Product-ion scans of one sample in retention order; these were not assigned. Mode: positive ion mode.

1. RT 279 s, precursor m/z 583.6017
89.061	57
102.068	34
124.081	47
133.086	100
144.077	39
146.094	20
155.100	19
166.090	33
177.113	58
188.103	28

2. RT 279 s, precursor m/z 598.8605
80.055	14
89.060	56
102.068	39
124.081	38
133.086	100
144.077	19
146.094	19
155.100	20
166.090	16
177.112	43

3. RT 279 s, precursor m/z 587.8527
89.060	47
102.068	41
124.081	31
133.086	100
144.077	15
146.094	16
155.099	20
166.091	13
177.112	48
221.139	13

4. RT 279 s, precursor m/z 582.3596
80.056	17
89.060	94
102.068	28
124.081	27
133.086	100
144.077	30
146.093	23
166.089	19
177.112	62
188.103	20

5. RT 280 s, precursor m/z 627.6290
89.061	55
102.069	27
124.083	33
133.088	100
144.080	34
166.093	37
177.115	67
188.107	21
210.120	19
221.142	21

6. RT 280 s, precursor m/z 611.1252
89.061	55
102.070	33
124.083	34
133.088	100
144.080	14
146.097	16
155.101	18
166.093	17
177.115	49
221.141	17

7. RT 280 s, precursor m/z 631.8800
89.061	54
102.070	31
124.083	34
133.088	100
144.079	16
146.096	24
155.102	24
166.093	17
177.115	59
221.142	20

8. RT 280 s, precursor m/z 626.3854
89.062	57
102.070	26
124.083	33
133.089	100
144.080	29
146.096	20
166.093	27
177.115	51
221.142	20
623.042	67

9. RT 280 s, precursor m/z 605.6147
89.061	52
102.070	26
124.083	38
133.088	100
144.080	25
166.093	30
177.115	54
188.106	14
210.121	16
221.142	17

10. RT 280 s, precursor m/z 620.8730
89.062	56
102.069	33
124.083	38
133.088	100
144.079	16
146.097	22
155.102	25
166.093	15
177.115	50
221.141	20

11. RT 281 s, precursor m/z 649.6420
89.063	54
102.071	24
124.085	32
133.090	100
144.081	27
155.104	20
166.095	31
177.117	53
188.109	21
221.146	21

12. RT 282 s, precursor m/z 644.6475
89.063	51
102.071	31
124.085	37
133.090	100
144.081	16
146.098	20
155.104	19
166.095	17
177.117	58
221.145	16

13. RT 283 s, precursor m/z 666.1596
89.062	49
102.070	25
124.083	33
133.089	100
144.080	14
146.097	22
155.103	21
166.094	14
177.116	60
221.143	19

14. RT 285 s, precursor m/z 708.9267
87.045	12
89.061	47
102.069	21
124.082	28
133.087	100
146.095	24
155.100	21
177.114	64
199.127	17
221.140	27

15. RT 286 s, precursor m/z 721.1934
89.063	44
102.071	19
124.085	29
133.090	100
146.099	24
155.104	25
166.096	13
177.118	65
199.132	18
221.146	30

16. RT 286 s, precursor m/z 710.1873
89.063	46
102.071	25
124.086	29
133.090	100
146.099	26
155.104	25
168.112	14
177.118	70
199.132	21
221.146	27

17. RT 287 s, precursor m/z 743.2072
89.063	51
102.072	23
124.085	31
133.091	100
146.099	30
155.105	26
168.113	19
177.119	77
199.133	21
221.147	33

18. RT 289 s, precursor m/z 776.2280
89.060	43
102.068	20
124.081	29
133.086	100
146.094	23
155.099	21
168.107	16
177.112	62
199.125	21
221.138	30

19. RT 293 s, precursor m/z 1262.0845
89.056	20
133.081	40
177.106	44
265.156	17
397.230	17
1258.716	23
1259.039	17
1259.379	26
1260.019	74
1260.366	100

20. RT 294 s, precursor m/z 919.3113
89.056	51
133.080	100
177.104	66
188.095	19
199.117	21
221.128	46
243.139	28
265.150	28
309.175	17
399.057	25

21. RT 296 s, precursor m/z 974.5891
89.058	57
117.087	26
133.083	94
175.091	21
177.107	100
199.121	22
221.132	68
254.135	22
265.158	40
353.205	19

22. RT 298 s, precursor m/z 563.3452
73.029	18
80.054	23
89.059	89
102.067	56
124.080	55
133.085	100
144.076	24
146.093	30
166.089	21
177.111	55

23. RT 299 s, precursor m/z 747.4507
89.060	42
102.067	26
124.079	46
133.085	100
144.076	23
146.094	28
155.098	21
166.089	25
177.111	67
221.136	31

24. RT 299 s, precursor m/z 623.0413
89.060	52
102.068	35
124.081	45
133.086	100
144.077	21
146.094	26
155.099	17
166.090	22
177.113	53
623.033	75

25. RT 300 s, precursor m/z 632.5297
80.055	17
89.060	56
102.068	33
124.081	43
133.087	100
144.077	20
146.094	24
155.100	20
166.090	17
177.113	49

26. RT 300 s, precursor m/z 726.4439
89.060	57
102.068	29
124.082	47
133.086	100
146.095	44
166.090	24
168.107	30
177.113	73
188.103	22
221.139	30

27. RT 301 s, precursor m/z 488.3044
102.066	1
133.087	1
337.253	3
412.285	2
413.267	12
414.268	5
470.287	10
471.295	3
486.254	2
488.299	100

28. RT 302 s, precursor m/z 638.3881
89.060	55
102.068	28
124.081	44
133.086	100
144.077	17
146.094	32
155.100	19
166.091	23
177.112	66
221.139	21

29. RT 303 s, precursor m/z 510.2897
89.059	55
133.086	100
139.054	24
177.112	47
221.142	34
233.067	40
277.094	25
456.243	31
474.254	31
481.261	30

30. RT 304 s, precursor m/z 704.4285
89.061	35
102.068	32
124.080	34
133.086	100
144.077	21
146.093	38
166.090	33
177.112	70
221.139	24
232.127	16

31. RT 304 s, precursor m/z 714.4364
89.061	44
102.068	30
124.081	49
133.086	100
144.077	27
146.093	23
166.091	22
177.112	66
188.104	22
221.137	26

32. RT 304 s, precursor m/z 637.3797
89.060	62
102.068	47
124.081	49
133.086	100
144.077	25
146.094	25
166.090	19
177.112	64
188.105	24
221.137	21

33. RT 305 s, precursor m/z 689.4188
89.060	48
102.068	28
124.081	45
133.085	100
144.076	20
146.093	31
166.090	21
177.112	62
188.103	30
221.138	35

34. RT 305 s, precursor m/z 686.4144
89.060	79
102.069	31
124.081	43
133.086	100
146.093	28
155.100	26
177.112	92
188.103	27
210.119	26
221.135	36

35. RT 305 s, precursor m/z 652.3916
89.060	66
102.068	30
124.081	44
133.086	100
144.077	26
146.094	27
166.090	35
177.112	68
188.103	24
221.138	27

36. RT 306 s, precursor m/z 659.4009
89.060	43
102.069	21
124.081	38
133.086	100
144.077	15
146.095	26
155.100	19
166.091	28
177.112	52
221.137	16

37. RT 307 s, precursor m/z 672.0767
89.060	34
102.068	35
124.081	52
133.086	100
146.094	19
155.099	27
166.090	23
177.113	58
188.104	20
221.137	22

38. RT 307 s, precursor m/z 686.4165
89.060	33
102.069	28
124.081	38
133.086	100
144.077	24
146.095	43
155.099	30
166.091	27
177.113	62
221.139	40

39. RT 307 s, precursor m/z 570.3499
73.028	41
80.056	44
87.045	39
89.060	100
102.068	52
124.081	66
133.086	73
144.078	44
146.095	35
177.111	61

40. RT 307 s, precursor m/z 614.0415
80.055	22
89.060	57
102.068	35
124.081	49
133.086	100
144.078	41
146.092	30
166.090	39
177.113	71
221.137	22

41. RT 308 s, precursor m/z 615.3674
80.056	20
89.060	78
102.068	41
124.081	54
133.086	100
144.077	28
146.094	29
166.091	27
168.107	21
177.112	66

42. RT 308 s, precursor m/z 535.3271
80.055	25
89.059	53
102.067	51
124.081	31
133.086	100
144.078	35
146.092	18
166.090	22
177.112	32
188.103	21

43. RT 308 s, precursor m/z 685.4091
87.045	20
89.060	48
124.080	29
133.086	100
144.076	20
155.099	28
168.108	22
177.113	70
188.103	21
221.138	21

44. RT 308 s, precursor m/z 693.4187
89.061	47
102.068	28
124.083	40
133.086	100
144.078	27
146.093	23
166.090	28
177.111	63
210.115	19
221.138	21

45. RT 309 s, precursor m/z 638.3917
89.060	61
102.068	43
124.081	59
133.086	100
144.079	18
146.093	28
166.090	28
177.112	69
188.102	18
221.138	17

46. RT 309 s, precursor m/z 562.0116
89.061	75
102.068	71
124.081	58
133.086	100
144.077	52
146.094	33
166.091	45
177.112	41
221.141	22
232.128	20

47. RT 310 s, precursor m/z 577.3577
73.029	41
80.055	34
87.044	20
89.060	91
102.067	42
124.082	23
133.086	100
144.079	28
177.111	45
538.248	49

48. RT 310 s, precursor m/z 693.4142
89.060	77
102.068	38
124.080	32
133.086	100
144.077	24
146.093	34
166.091	25
168.107	33
177.112	91
221.138	44

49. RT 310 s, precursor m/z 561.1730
73.029	26
80.056	21
89.060	56
102.067	41
124.081	65
133.086	100
144.078	28
166.091	41
177.112	75
210.117	23

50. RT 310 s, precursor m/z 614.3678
89.060	86
102.068	37
124.081	49
133.086	100
144.076	32
146.093	25
166.090	32
177.112	53
221.138	23
232.129	23

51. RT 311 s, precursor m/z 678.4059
89.061	47
102.068	23
117.092	26
124.081	60
133.086	100
146.093	36
155.098	31
166.092	34
177.113	88
188.104	37

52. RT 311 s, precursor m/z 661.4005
89.060	79
124.081	62
133.087	100
144.077	41
146.096	26
155.098	34
177.112	83
188.103	33
210.116	30
221.137	34

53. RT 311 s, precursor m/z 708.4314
89.060	62
102.068	17
117.092	14
124.082	27
133.087	100
144.077	17
155.099	21
166.090	48
177.111	59
221.139	17

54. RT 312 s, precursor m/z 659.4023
89.060	51
102.069	31
124.081	62
133.086	100
144.077	29
146.094	32
155.099	32
168.108	20
177.111	43
188.103	17

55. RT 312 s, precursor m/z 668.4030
89.060	37
102.068	21
124.081	31
133.086	100
146.094	21
166.091	34
177.111	40
188.103	22
210.117	25
221.137	25

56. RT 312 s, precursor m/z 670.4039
87.045	33
89.061	62
102.068	47
124.080	41
133.086	100
144.077	27
146.094	29
166.092	45
177.112	68
254.142	27

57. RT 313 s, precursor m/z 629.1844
89.060	81
102.069	51
124.081	82
133.086	100
144.077	35
146.095	33
166.090	43
177.113	61
188.103	26
221.138	32

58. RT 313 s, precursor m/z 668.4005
89.061	65
102.067	33
124.082	38
133.086	100
146.093	21
155.098	17
166.091	29
177.113	61
188.105	22
221.140	23

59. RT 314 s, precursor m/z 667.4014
89.060	65
102.068	39
124.081	62
133.086	100
144.077	24
155.099	21
166.091	30
177.112	68
188.104	21
221.134	20

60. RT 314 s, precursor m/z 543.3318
73.030	13
89.060	53
102.068	42
124.081	22
133.087	100
144.077	23
166.092	16
168.111	12
177.113	28
188.105	19

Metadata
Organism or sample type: Homo sapiens
Instrument: maXis
Clinical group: ulcerative colitis
Material: feces
Title: IBD 200 Human Fecal and Serum Samples 020520
Tags: human, fecal, IBD
